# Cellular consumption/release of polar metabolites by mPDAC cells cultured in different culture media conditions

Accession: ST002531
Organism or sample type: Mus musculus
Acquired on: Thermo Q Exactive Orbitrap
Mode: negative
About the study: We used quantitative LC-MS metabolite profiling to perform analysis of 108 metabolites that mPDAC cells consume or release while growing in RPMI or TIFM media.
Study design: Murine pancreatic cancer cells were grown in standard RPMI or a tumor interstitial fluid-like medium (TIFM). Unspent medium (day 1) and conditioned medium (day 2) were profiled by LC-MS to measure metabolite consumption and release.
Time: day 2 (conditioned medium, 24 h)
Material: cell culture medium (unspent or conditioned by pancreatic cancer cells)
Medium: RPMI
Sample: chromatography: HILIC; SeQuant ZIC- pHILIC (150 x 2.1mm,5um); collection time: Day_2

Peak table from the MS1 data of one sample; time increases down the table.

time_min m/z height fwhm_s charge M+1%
7.01 337.901 2.1e4 7 - -
7.03 129.020 3.9e4 42 - -
7.03 339.202 2.9e4 13 - -
7.03 191.021 2.2e4 8 - -
7.03 85.205 1.9e4 12 - -
7.05 127.998 5.2e4 25 - -
7.05 229.042 3.4e4 20 - -
7.05 366.170 2.7e4 15 - -
7.05 115.976 2.5e4 10 - -
7.06 128.050 1.8e5 10 - -
7.06 133.047 1.1e5 20 - -
7.06 133.038 4.6e4 20 - -
7.06 137.987 3.1e4 12 - -
7.06 121.005 3.0e4 14 - -
7.06 149.317 2.0e4 7 - -
7.08 301.044 4.0e4 19 - -
7.10 128.051 1.6e5 18 - -
7.10 159.512 7.4e4 23 - -
7.10 131.011 5.0e4 19 - -
7.10 128.067 5.0e4 6 - -
7.10 128.060 4.9e4 17 - -
7.10 334.992 4.9e4 6 - -
7.10 128.010 4.2e4 26 - -
7.10 147.031 3.8e4 33 - -
7.10 128.064 3.6e4 15 - -
7.10 350.364 3.5e4 6 - -
7.10 306.016 3.0e4 21 - -
7.10 97.989 2.9e4 19 - -
7.10 201.636 2.6e4 12 - -
7.10 687.967 2.2e4 19 - -
7.10 176.458 2.1e4 20 - -
7.12 160.028 1.8e5 26 - -
7.12 133.059 1.4e5 14 - -
7.12 128.017 1.1e5 15 - -
7.12 232.979 5.2e4 20 - -
7.12 250.851 3.4e4 27 - -
7.12 188.435 3.2e4 5 - -
7.12 121.884 3.0e4 21 - -
7.12 192.244 2.8e4 27 - -
7.12 227.528 2.8e4 20 - -
7.12 264.922 2.7e4 29 - -
7.12 81.553 2.6e4 11 - -
7.12 329.089 2.6e4 17 - -
7.12 113.226 2.6e4 23 - -
7.12 384.526 2.4e4 13 - -
7.14 128.047 1.8e5 11 - -
7.14 128.027 1.3e5 6 - -
7.14 638.044 6.5e4 7 - -
7.14 115.034 5.6e4 17 - -
7.14 340.994 4.5e4 9 - -
7.14 327.999 4.0e4 23 - -
7.14 469.738 3.4e4 17 - -
7.14 94.773 3.2e4 19 - -
7.14 381.977 3.0e4 24 - -
7.14 360.117 2.9e4 21 - -
7.14 104.414 2.7e4 24 - -
7.14 85.183 2.6e4 9 - -
7.16 284.078 1.1e5 20 - -
7.16 267.113 8.8e4 20 - -
7.16 190.011 5.6e4 32 - -
7.16 116.072 5.5e4 8 - -
7.16 142.983 4.7e4 8 - -
7.16 174.042 4.4e4 19 - -
7.16 92.470 4.4e4 13 - -
7.16 261.093 3.7e4 18 - -
7.16 119.313 3.1e4 24 - -
7.16 237.872 3.0e4 23 - -
7.16 128.692 2.9e4 15 - -
7.16 108.007 2.8e4 18 - -
7.16 158.588 2.8e4 20 - -
7.16 395.754 2.7e4 21 - -
7.16 102.876 2.4e4 19 - -
7.16 71.795 2.2e4 26 - -
7.16 87.592 2.1e4 17 - -
7.16 88.799 2.1e4 17 - -
7.16 81.197 2.0e4 24 - -
7.16 78.090 2.0e4 7 - -
7.16 238.110 1.9e4 45 - -
7.18 159.509 9.5e4 23 - -
7.18 638.032 7.5e4 17 - -
7.18 304.007 5.8e4 33 - -
7.18 523.383 4.8e4 21 - -
7.18 159.570 4.2e4 20 - -
7.18 92.471 3.9e4 15 - -
7.18 586.763 3.7e4 30 - -
7.18 294.399 3.6e4 13 - -
7.18 232.614 3.6e4 23 - -
7.18 80.917 3.6e4 47 - -
7.18 753.663 3.5e4 9 - -
7.18 168.752 3.2e4 27 - -
7.18 79.106 3.1e4 23 - -
7.18 197.527 2.8e4 26 - -
7.18 85.202 2.8e4 26 - -
7.18 541.273 2.8e4 15 - -
7.18 86.409 2.7e4 17 - -
7.18 93.007 2.6e4 27 - -
7.18 98.786 2.6e4 13 - -
7.18 74.212 2.4e4 18 - -
7.18 86.021 2.0e4 18 - -
7.20 133.049 1.8e5 11 - -
